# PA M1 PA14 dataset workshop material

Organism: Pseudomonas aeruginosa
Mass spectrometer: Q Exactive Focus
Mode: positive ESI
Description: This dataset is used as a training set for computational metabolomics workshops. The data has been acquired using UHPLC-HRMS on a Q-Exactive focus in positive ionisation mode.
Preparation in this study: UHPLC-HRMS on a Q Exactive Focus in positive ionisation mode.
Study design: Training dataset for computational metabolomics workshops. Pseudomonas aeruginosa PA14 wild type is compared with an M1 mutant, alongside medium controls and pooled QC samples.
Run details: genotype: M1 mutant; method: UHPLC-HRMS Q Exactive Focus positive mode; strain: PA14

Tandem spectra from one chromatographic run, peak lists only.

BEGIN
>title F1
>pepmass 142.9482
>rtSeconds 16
       m/e        int
   70.0661       0.19
   97.0766       0.64
  124.9377       1.00
  142.9482       0.63
END

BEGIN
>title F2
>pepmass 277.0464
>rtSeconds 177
       m/e        int
   58.9959       0.05
  100.0221       1.00
  178.0321       0.32
  277.0479       0.48
END

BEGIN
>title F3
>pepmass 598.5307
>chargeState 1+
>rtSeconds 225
       m/e        int
   72.0816       1.00
  286.1793       0.04
  296.3311       0.80
  313.3576       0.90
END

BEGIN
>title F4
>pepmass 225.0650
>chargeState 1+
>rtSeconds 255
       m/e        int
  179.0596       0.20
  197.0707       0.02
  207.0546       0.83
  225.0650       1.00
END

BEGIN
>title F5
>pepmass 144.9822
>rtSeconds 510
       m/e        int
   62.9299       0.17
  100.0762       0.10
  100.1126       0.05
  103.9559       0.05
  121.9663       1.00
  144.9821       0.04
END

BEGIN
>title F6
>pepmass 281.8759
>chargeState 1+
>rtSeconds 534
       m/e        int
   55.9352       0.06
   72.9379       0.05
   84.9604       0.02
   90.9770       0.02
  177.8645       0.02
  179.8807       0.08
  180.8882       0.17
  195.8754       0.07
  197.8910       0.30
  198.8988       0.02
  213.8866       0.08
  215.9015       0.24
  226.8942       0.02
  235.8700       0.07
  253.8806       1.00
  263.9019       0.03
  281.8755       0.22
END
